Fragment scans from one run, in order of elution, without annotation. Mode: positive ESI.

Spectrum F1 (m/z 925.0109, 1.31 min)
[(110.0956, 4); (135.0573, 5); (225.9308, 4); (229.9210, 4); (391.2440, 5); (426.4192, 4); (462.9626, 4); (482.9756, 4); (565.9662, 8); (590.7028, 4); (789.9943, 8); (837.2827, 4); (850.3135, 4); (881.2086, 4); (918.0858, 5); (919.4195, 5); (921.0617, 5); (921.8753, 5); (922.0098, 100); (922.4514, 5); (922.8428, 4); (923.0142, 30)]

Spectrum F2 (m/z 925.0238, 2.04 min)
[(227.9218, 3); (299.9435, 3); (464.1885, 3); (545.9278, 3); (564.0015, 4); (564.8100, 4); (565.9673, 4); (619.7753, 3); (677.9787, 6); (737.1288, 3); (753.1607, 3); (789.9825, 15); (793.3027, 3); (844.4685, 3); (845.6371, 3); (848.6204, 4); (851.0862, 3); (919.6495, 3); (921.1109, 3); (921.7842, 3); (922.0150, 100); (923.0199, 16)]

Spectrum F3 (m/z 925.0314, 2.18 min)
[(226.9583, 4); (229.9182, 3); (247.9323, 4); (431.9569, 3); (456.0092, 4); (545.9512, 3); (656.0035, 4); (677.9633, 7); (716.6693, 3); (718.6848, 4); (740.1038, 3); (752.3909, 3); (778.3509, 5); (789.9803, 4); (801.1532, 3); (825.4335, 4); (836.3162, 4); (860.9680, 4); (871.1709, 4); (916.1343, 3); (922.0140, 100); (923.0182, 28)]

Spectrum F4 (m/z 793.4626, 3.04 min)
[(188.0523, 16); (208.1372, 9); (210.1145, 9); (229.1191, 9); (240.1882, 8); (347.1006, 7); (357.0751, 7); (397.1754, 8); (407.2055, 7); (407.3461, 8); (408.0855, 9); (412.2919, 8); (413.2140, 9); (414.2195, 7); (417.1980, 7); (480.1805, 12); (506.2742, 9); (616.8947, 8); (751.8719, 8); (774.2360, 9); (790.4349, 8); (793.4656, 100)]

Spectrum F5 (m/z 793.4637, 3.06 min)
[(169.1022, 5); (192.0701, 7); (207.0788, 6); (263.2031, 5); (274.1046, 5); (297.7891, 6); (357.1987, 5); (373.1887, 8); (406.1935, 6); (412.2819, 5); (413.1381, 6); (413.2188, 8); (417.1161, 6); (431.2366, 5); (435.0681, 5); (443.2242, 6); (466.2939, 5); (482.2231, 5); (488.3100, 5); (618.2688, 5); (714.2936, 5); (793.4655, 100)]

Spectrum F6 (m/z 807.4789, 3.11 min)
[(245.1083, 3); (313.1352, 3); (331.2201, 2); (341.1566, 2); (357.1945, 2); (366.0744, 2); (390.2096, 2); (397.1833, 2); (413.2400, 2); (520.2244, 2); (546.7046, 3); (577.8490, 2); (589.9294, 2); (610.2838, 2); (651.6725, 3); (660.8754, 2); (665.7859, 3); (723.2856, 2); (749.3730, 2); (772.4706, 2); (796.5234, 2); (807.4797, 100)]

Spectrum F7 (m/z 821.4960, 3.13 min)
[(177.1095, 1); (184.0738, 1); (205.0934, 1); (267.8249, 2); (341.2228, 1); (350.2112, 2); (390.1861, 1); (392.1424, 1); (457.1658, 1); (467.3282, 1); (481.2062, 1); (488.3092, 2); (559.4307, 1); (612.7891, 2); (678.3701, 1); (690.3699, 3); (700.4109, 1); (717.0689, 2); (747.9972, 1); (749.4052, 3); (819.1556, 2); (821.4988, 100)]

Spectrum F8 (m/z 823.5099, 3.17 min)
[(123.0790, 4); (260.1320, 3); (287.1567, 5); (320.1541, 3); (390.3076, 3); (403.3468, 3); (437.2048, 4); (456.8377, 6); (583.3380, 6); (603.3607, 4); (693.3721, 3); (722.5573, 3); (748.5298, 4); (749.3963, 12); (749.8918, 4); (750.4423, 4); (751.3776, 4); (751.4212, 3); (770.7892, 4); (808.7582, 3); (821.4948, 88); (823.5097, 100)]

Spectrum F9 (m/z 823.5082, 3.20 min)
[(137.0632, 6); (173.0908, 7); (193.0344, 6); (203.0692, 7); (213.0705, 6); (276.7840, 7); (385.1548, 6); (391.1304, 6); (410.7719, 7); (454.2260, 6); (581.3135, 6); (592.9598, 6); (633.1554, 6); (658.3405, 7); (692.4228, 6); (714.9550, 6); (717.5223, 6); (738.5239, 6); (751.4094, 7); (770.4258, 6); (821.4982, 98); (823.5099, 100)]

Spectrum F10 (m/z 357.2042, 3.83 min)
[(112.0357, 8); (125.0564, 8); (146.8936, 11); (155.0806, 8); (163.1436, 8); (169.1023, 9); (171.1453, 12); (184.9955, 9); (211.0385, 11); (214.0037, 8); (235.1470, 12); (252.9344, 8); (275.1899, 9); (276.1416, 9); (283.1607, 16); (291.6869, 9); (298.2806, 10); (299.1515, 13); (313.1102, 8); (340.0139, 9); (355.1895, 32); (357.2058, 100)]

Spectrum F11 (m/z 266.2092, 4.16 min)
[(132.9907, 6); (135.1431, 8); (136.9352, 9); (143.0884, 8); (163.1516, 6); (166.9639, 7); (171.0753, 5); (198.9749, 6); (201.1622, 6); (215.1119, 8); (219.2386, 5); (223.1398, 6); (227.0244, 5); (251.2001, 5); (251.9799, 8); (254.1137, 5); (266.2095, 100)]

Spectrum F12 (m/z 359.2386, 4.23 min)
[(58.8937, 5); (91.0515, 8); (105.0854, 7); (133.0615, 6); (143.0808, 7); (157.0995, 7); (180.0213, 8); (187.9986, 6); (188.0559, 6); (242.1318, 7); (255.2754, 6); (267.0106, 7); (276.0354, 7); (297.1660, 7); (301.2057, 6); (316.2060, 6); (322.1260, 7); (345.9107, 7); (355.3203, 7); (357.2009, 27); (357.6764, 9); (359.2388, 100)]

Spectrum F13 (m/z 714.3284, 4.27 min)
[(91.0118, 3); (135.0065, 3); (169.8565, 3); (182.0802, 4); (183.1083, 3); (226.9402, 3); (235.1411, 3); (282.2039, 3); (298.0438, 3); (299.1133, 3); (303.1610, 3); (367.1871, 3); (413.2704, 3); (465.1853, 3); (478.0199, 3); (542.5569, 3); (555.2346, 10); (556.2436, 8); (557.2278, 4); (623.8347, 3); (646.2830, 3); (714.3288, 100)]

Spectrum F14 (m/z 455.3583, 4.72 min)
[(106.0425, 7); (132.9881, 7); (141.0669, 7); (156.0760, 6); (174.9019, 8); (191.0373, 8); (222.1824, 25); (223.1878, 7); (256.1680, 100); (257.1668, 27); (258.1871, 8); (274.1636, 7); (281.0847, 8); (291.0210, 8); (388.2028, 13); (399.2243, 7); (411.4208, 7); (417.2220, 7); (436.2438, 7); (440.1058, 7); (452.2973, 7); (453.1611, 7)]

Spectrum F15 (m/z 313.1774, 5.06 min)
[(93.0663, 9); (110.9179, 7); (159.0064, 8); (175.9539, 8); (179.9789, 8); (206.1636, 8); (225.0374, 9); (225.9788, 8); (232.1571, 8); (237.1014, 7); (237.1689, 9); (255.1833, 5); (255.2759, 7); (256.0874, 10); (269.1227, 9); (269.2173, 9); (270.2470, 7); (292.9496, 9); (293.2143, 6); (294.2181, 9); (303.7122, 8); (313.1792, 100)]

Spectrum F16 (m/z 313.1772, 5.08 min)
[(106.0734, 7); (133.1004, 9); (137.0282, 5); (138.1020, 7); (156.8929, 5); (157.0998, 6); (158.9813, 6); (159.1093, 6); (184.1278, 5); (189.0843, 5); (196.1270, 6); (213.0414, 5); (215.1760, 5); (225.1897, 5); (255.1679, 6); (256.1735, 5); (277.0985, 7); (277.2264, 7); (299.2097, 5); (311.1064, 6); (311.2083, 5); (313.1773, 100)]

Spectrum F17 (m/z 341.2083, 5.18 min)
[(107.0863, 6); (161.0961, 7); (187.1485, 6); (190.9962, 5); (214.1174, 5); (217.0513, 5); (220.9449, 5); (235.0678, 5); (285.9843, 5); (293.8529, 6); (303.2233, 6); (303.3549, 6); (314.2066, 6); (321.1663, 5); (323.1943, 8); (329.6642, 5); (336.2811, 6); (337.1722, 6); (339.0203, 5); (339.1922, 100); (339.2399, 5); (341.2071, 100)]

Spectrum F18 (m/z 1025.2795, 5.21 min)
[(110.9650, 4); (173.1323, 4); (255.0657, 4); (291.2620, 4); (303.1432, 4); (337.1828, 4); (338.1629, 4); (339.1396, 5); (339.1928, 100); (340.1930, 23); (341.2079, 10); (342.2101, 10); (344.2619, 7); (372.1573, 4); (455.2860, 4); (509.7320, 5); (511.2249, 4); (627.1544, 6); (680.1376, 5); (707.0610, 5); (709.0491, 6); (832.5776, 4)]

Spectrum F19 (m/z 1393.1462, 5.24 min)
[(211.1481, 13); (228.7362, 10); (313.1682, 10); (322.1153, 9); (358.9987, 9); (537.2792, 10); (567.0861, 10); (618.2933, 10); (627.1487, 23); (628.1428, 10); (668.1232, 10); (706.9664, 10); (707.0709, 100); (707.8187, 12); (708.0753, 24); (709.0677, 98); (709.8852, 9); (710.0598, 30); (711.0521, 12); (1053.3679, 9); (1200.6882, 9); (1329.4888, 9)]

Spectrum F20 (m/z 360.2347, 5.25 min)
[(97.0085, 6); (120.0834, 8); (136.0373, 9); (145.0997, 13); (148.1118, 7); (155.0631, 7); (160.9924, 7); (166.0764, 8); (178.0640, 7); (191.1225, 7); (257.1966, 7); (273.1466, 7); (284.1057, 7); (285.1499, 7); (289.8541, 9); (302.2325, 7); (317.2014, 7); (319.1113, 7); (328.2126, 12); (339.2288, 9); (349.1870, 7); (360.2357, 100)]

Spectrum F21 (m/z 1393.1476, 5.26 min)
[(377.1575, 7); (379.1081, 7); (408.9538, 8); (417.1161, 7); (418.1736, 7); (443.0667, 7); (470.9139, 7); (500.2219, 10); (544.8485, 8); (567.1370, 17); (579.1498, 9); (627.1385, 29); (628.1306, 8); (697.3423, 7); (706.7287, 8); (707.0677, 100); (708.0719, 43); (709.0652, 98); (710.0767, 41); (710.3279, 8); (1001.9993, 7); (1393.1302, 13)]

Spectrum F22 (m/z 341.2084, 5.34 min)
[(101.9529, 4); (105.0671, 5); (106.1019, 5); (121.0668, 5); (143.0856, 5); (164.9994, 6); (172.1125, 5); (172.9019, 4); (197.1518, 5); (201.1645, 5); (241.1666, 6); (243.0464, 6); (244.8057, 6); (257.1551, 6); (301.2092, 7); (307.1342, 4); (307.1796, 5); (318.0030, 5); (323.1964, 25); (339.1896, 35); (339.2507, 4); (341.2090, 100)]

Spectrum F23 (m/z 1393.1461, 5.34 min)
[(200.1158, 4); (339.1957, 4); (440.2156, 3); (487.7939, 3); (498.0939, 3); (499.2205, 3); (514.3029, 3); (567.1116, 5); (580.1994, 3); (581.1520, 5); (582.1474, 4); (627.1395, 21); (628.1467, 9); (705.5218, 3); (707.0651, 100); (708.0673, 26); (708.6331, 3); (709.0670, 99); (710.0656, 37); (711.0743, 7); (1391.1499, 3); (1393.1493, 8)]

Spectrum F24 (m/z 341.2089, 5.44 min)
[(88.0982, 4); (98.9768, 4); (109.1080, 4); (122.1205, 4); (177.1386, 4); (183.1057, 4); (187.1486, 4); (189.0949, 3); (191.1035, 3); (213.1284, 4); (260.7264, 4); (286.2201, 4); (295.1919, 4); (302.2296, 5); (303.2407, 4); (308.1157, 5); (309.8054, 4); (310.2259, 6); (323.1946, 29); (325.2070, 8); (339.1923, 26); (341.2091, 100)]

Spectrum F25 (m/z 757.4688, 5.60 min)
[(90.9681, 6); (105.0591, 5); (133.9794, 7); (197.1317, 6); (219.0704, 7); (230.1506, 5); (243.0995, 5); (251.0895, 6); (254.0912, 5); (284.0894, 6); (341.1954, 6); (403.1034, 6); (405.2761, 5); (477.1284, 6); (542.3344, 5); (565.1174, 5); (591.2451, 6); (658.8611, 6); (715.1727, 5); (717.0133, 5); (755.8558, 5); (757.4720, 100)]

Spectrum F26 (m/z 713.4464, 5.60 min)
[(205.2359, 4); (227.9397, 6); (251.0580, 4); (259.1541, 5); (269.1096, 5); (273.1174, 5); (317.2090, 5); (332.6887, 5); (350.8632, 4); (366.1049, 5); (372.1809, 8); (381.1808, 4); (425.1340, 4); (445.3577, 7); (581.3180, 5); (596.7310, 5); (602.0323, 5); (619.0322, 6); (637.2933, 5); (704.3404, 9); (710.1095, 5); (713.4459, 100)]

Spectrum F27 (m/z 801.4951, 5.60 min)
[(162.0981, 6); (186.0529, 7); (236.9667, 6); (335.1545, 6); (339.2000, 6); (349.1170, 6); (383.1534, 6); (464.3857, 7); (479.2653, 6); (499.1569, 6); (504.2165, 6); (570.0866, 6); (586.0397, 6); (629.3048, 6); (656.2226, 9); (689.5293, 6); (713.3483, 6); (744.5663, 6); (755.3579, 6); (776.6027, 7); (792.3499, 7); (801.4989, 100)]

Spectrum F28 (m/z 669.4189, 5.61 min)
[(191.1393, 4); (234.1168, 5); (236.1524, 4); (243.9412, 4); (253.0771, 4); (271.1213, 4); (327.1398, 5); (355.1785, 4); (357.2013, 7); (359.2258, 8); (417.0721, 4); (424.1620, 8); (435.1103, 4); (454.1791, 4); (533.1732, 5); (557.2841, 4); (566.8930, 4); (578.3994, 4); (583.2775, 4); (615.3733, 4); (649.2970, 5); (669.4204, 100)]

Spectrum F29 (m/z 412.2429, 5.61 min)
[(82.0973, 7); (88.9540, 8); (109.0997, 6); (113.0556, 8); (171.0648, 6); (185.0823, 8); (188.1055, 7); (205.0778, 7); (315.1812, 7); (318.1810, 7); (327.1758, 6); (334.1714, 7); (342.1830, 7); (350.1255, 7); (353.2195, 7); (355.2047, 6); (371.1613, 8); (392.7811, 7); (393.2348, 6); (399.7459, 7); (409.2441, 7); (412.2417, 100)]

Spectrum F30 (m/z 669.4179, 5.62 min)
[(185.0605, 2); (191.0703, 2); (199.0904, 2); (209.1550, 2); (215.0808, 2); (221.1904, 2); (232.0898, 2); (233.1887, 2); (260.0486, 2); (308.9719, 2); (323.1846, 2); (337.9875, 2); (357.1855, 2); (358.2228, 2); (422.8878, 2); (463.5364, 2); (536.8878, 2); (540.0745, 2); (568.9414, 2); (659.1434, 2); (667.4774, 2); (669.4174, 100)]

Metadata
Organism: Cyanobacteria
Mass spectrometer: maXis
Study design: A collection of cyanobacterial samples (plate 31) analysed by LC-MS/MS on a maXis instrument for GNPS molecular networking. Runs are fractions or extracts of different cyanobacterial strains, with no designed comparison between conditions.
Sample: method: maXis instrument
Study: Cyanobacterial collection Plate31
Keywords: cyanobacteria
